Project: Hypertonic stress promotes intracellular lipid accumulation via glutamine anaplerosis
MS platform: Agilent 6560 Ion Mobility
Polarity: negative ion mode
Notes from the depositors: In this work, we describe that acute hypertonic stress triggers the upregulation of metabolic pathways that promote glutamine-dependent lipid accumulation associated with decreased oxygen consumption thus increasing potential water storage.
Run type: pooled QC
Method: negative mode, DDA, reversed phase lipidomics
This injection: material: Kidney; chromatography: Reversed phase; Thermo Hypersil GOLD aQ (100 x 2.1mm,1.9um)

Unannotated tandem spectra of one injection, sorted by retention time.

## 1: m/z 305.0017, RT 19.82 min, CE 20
- major (over 50%): 139.1103
- moderate (10 to 50%): 154.9884; 168.9832; 176.9918; 187.0948; 244.9796; 305.0055
- minor (up to 10%): 139.1557; 199.9050; 204.1740; 212.0530; 218.9995; 250.9535; 301.8951

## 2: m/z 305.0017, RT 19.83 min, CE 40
- major (over 50%): 128.9904; 166.9859; 178.9902
- moderate (10 to 50%): 195.1014; 219.9214; 240.0685; 272.0879
- minor (up to 10%): 155.1762; 183.0698; 203.1667; 227.9376; 260.0939; 265.9798; 298.8131

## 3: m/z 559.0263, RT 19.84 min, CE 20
- major (over 50%): 112.9838; 124.9841; 125.0018; 187.0035; 297.0165; 303.2288; 340.9783; 374.9912; 375.0486; 390.9757; 413.0196; 439.0158; 459.9892; 474.9781

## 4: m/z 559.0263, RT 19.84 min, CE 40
- major (over 50%): 214.9895; 231.0107; 254.9896; 263.0327; 280.9994; 288.9872; 293.9956; 306.9971; 326.9855; 335.0237; 355.0163; 394.9891; 408.9909; 427.4394

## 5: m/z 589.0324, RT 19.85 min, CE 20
- major (over 50%): 112.9846; 192.9891; 216.9872; 248.9962; 283.0003; 288.9925; 300.1467; 345.0133; 350.9806; 385.0042; 465.0382; 480.9817; 528.9684; 571.0451

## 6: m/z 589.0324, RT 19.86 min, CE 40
- major (over 50%): 178.1691; 222.0060; 224.9985; 240.9888; 241.0137; 248.9944; 251.0361; 289.0109; 295.0036; 315.0046; 322.9938; 331.0528; 354.9809; 387.9933

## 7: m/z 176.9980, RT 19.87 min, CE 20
- major (over 50%): 173.8375
- moderate (10 to 50%): 103.8697; 113.0611; 116.1502; 120.0607; 123.1594; 134.1165; 135.0741; 136.0456; 139.1532; 142.9184; 168.8272
- minor (up to 10%): 131.8490; 172.9813

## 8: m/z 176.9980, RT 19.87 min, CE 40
- major (over 50%): 102.1372; 113.1384; 114.8947; 125.1574; 129.9555; 133.9411; 136.8213; 146.8439; 157.8492; 164.8396; 174.0530
- moderate (10 to 50%): 100.8675; 104.8820; 157.9103

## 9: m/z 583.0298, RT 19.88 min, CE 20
- major (over 50%): 211.0198; 224.9946; 225.9911; 332.9905; 338.9820; 395.0150; 399.0058; 418.9955; 434.2172; 434.9999; 564.5046
- moderate (10 to 50%): 439.0557; 523.0198; 564.4650

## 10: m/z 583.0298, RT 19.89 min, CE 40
- major (over 50%): 237.0144; 252.9890; 262.0117; 273.0138; 289.2560; 290.9877; 321.2397; 326.9804; 338.9878; 351.0213; 357.0175; 458.9468; 476.9807; 477.0017

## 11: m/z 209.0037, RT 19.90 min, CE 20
- major (over 50%): 105.8737; 111.9255; 114.1283; 115.9182; 189.1788; 203.2014
- moderate (10 to 50%): 142.8563; 155.0617; 162.0018; 167.0970; 179.7871; 186.9630; 189.1166; 203.1766

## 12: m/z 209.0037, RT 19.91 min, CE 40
- major (over 50%): 109.9260; 116.9496; 133.1737; 137.8888; 143.1141; 151.8788; 156.9155; 167.8663; 169.8041; 176.2290; 178.1731; 180.9684
- moderate (10 to 50%): 172.1146; 196.1224

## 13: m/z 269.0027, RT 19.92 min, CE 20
- major (over 50%): 108.9915; 220.9964; 228.9912; 248.9922
- moderate (10 to 50%): 269.0057
- minor (up to 10%): 109.0148; 132.0127; 171.0389; 221.0516; 221.0675; 229.0495; 229.8424; 252.2370; 259.7968

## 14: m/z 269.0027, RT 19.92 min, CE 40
- major (over 50%): 108.9911; 116.9941
- moderate (10 to 50%): 220.1638; 222.8026
- minor (up to 10%): 117.0249; 166.0873; 181.9472; 193.8021; 203.2460; 228.0223; 229.8266; 232.0139; 250.9796; 259.8416

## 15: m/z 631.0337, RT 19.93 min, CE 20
- major (over 50%): 146.9852; 418.9821; 446.9882
- moderate (10 to 50%): 206.9868; 258.0579; 275.0016; 285.0251; 293.0005; 326.9972; 354.9831; 384.9773; 449.0229; 466.9963; 487.0023

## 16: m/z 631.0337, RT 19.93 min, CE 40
- major (over 50%): 243.0034; 244.9885; 278.9850; 281.0023; 303.0015; 310.9897; 318.9784; 320.9971; 362.0012; 376.9891; 400.9731; 430.9779; 467.0260
- moderate (10 to 50%): 445.0228

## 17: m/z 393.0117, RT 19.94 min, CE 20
- major (over 50%): 127.0376; 185.0202; 213.0091; 221.0054; 239.0027; 258.9987; 332.9680
- moderate (10 to 50%): 165.8678; 185.0352; 217.0201; 223.8781; 301.9994; 312.9876; 348.9929

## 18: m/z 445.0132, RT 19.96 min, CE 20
- major (over 50%): 112.9856; 182.9857; 217.0325; 251.0444; 272.9946; 273.2090; 281.9888; 304.9842; 325.9829; 345.9892; 357.3183
- moderate (10 to 50%): 141.0564; 320.9755; 406.9918

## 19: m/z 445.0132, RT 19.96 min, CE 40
- major (over 50%): 115.9856; 178.9920; 193.0098; 233.0182; 233.9895; 252.9869; 262.0188; 273.9838; 292.9853; 305.2488; 417.2582
- moderate (10 to 50%): 225.1852; 288.9866; 290.9908

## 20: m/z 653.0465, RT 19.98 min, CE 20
- major (over 50%): 128.0782; 154.9369; 161.0242; 188.9805; 271.0178; 331.0180; 427.0101; 448.9865
- moderate (10 to 50%): 224.9977; 235.0012; 429.3134; 438.9829; 528.9941; 593.0021

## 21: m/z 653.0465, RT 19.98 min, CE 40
- major (over 50%): 109.0082; 129.0580; 182.9853; 183.0098; 191.9895; 291.0957; 293.9909; 307.0260; 356.9955; 369.9817; 374.0196; 396.9751; 419.9892; 484.9860

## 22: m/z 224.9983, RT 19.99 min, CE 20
- major (over 50%): 101.9900
- moderate (10 to 50%): 130.8926; 132.9892
- minor (up to 10%): 108.8751; 113.0648; 119.9973; 130.1538; 150.8394; 168.8091; 191.8324; 198.8096; 199.1725; 201.0858; 222.9583

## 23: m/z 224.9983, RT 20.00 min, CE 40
- major (over 50%): 127.9787
- moderate (10 to 50%): 124.9832; 128.9942; 178.9118
- minor (up to 10%): 110.1513; 151.0274; 152.9990; 157.9671; 168.2134; 180.8119; 195.9279; 200.8492; 206.9454; 215.2022

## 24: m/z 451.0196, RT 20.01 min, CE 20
- major (over 50%): 171.0437; 256.9833; 267.0025; 273.9980; 292.9883; 299.0070; 307.0536; 347.0305; 350.9876
- moderate (10 to 50%): 129.0157; 242.9840; 249.0911; 371.0005; 411.0013

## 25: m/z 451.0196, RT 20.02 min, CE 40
- major (over 50%): 226.9892; 246.9991; 255.1975; 278.9860; 346.9720
- moderate (10 to 50%): 165.0343; 167.0150; 238.9934; 266.9874; 294.9683; 295.0033; 302.9858; 310.9785; 314.9702

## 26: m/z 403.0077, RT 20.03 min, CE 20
- major (over 50%): 139.0758; 146.9847; 155.0121; 231.0021; 234.0152; 249.1601; 275.0213; 278.9850; 290.9810; 362.9829
- moderate (10 to 50%): 262.9733; 302.9978; 322.9740; 338.0482

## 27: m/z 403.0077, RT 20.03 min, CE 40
- major (over 50%): 121.0642; 167.0078; 209.9884; 240.9898; 256.9788; 335.1466
- moderate (10 to 50%): 119.0396; 128.9029; 137.9986; 156.9899; 207.0198; 210.9941; 211.0150; 282.9237

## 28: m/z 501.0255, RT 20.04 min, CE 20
- major (over 50%): 145.0093; 165.1298; 240.9907; 245.0038; 248.9926; 291.0012; 296.9911; 309.1175; 316.9973; 331.8309; 337.0044; 338.9862; 340.9829; 356.9778

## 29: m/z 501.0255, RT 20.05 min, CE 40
- major (over 50%): 103.0195; 135.0239; 140.0742; 148.9836; 159.0659; 180.9835; 222.0472; 226.9966; 237.0089; 258.9984; 276.9846; 290.9878; 314.9864
- moderate (10 to 50%): 161.0199

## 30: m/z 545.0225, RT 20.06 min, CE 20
- major (over 50%): 101.0008; 163.0017; 271.1979; 307.1806; 316.9998; 361.0037; 376.9825; 399.0236; 424.9900; 484.9829
- moderate (10 to 50%): 254.0027; 285.0168; 328.9833; 504.9651
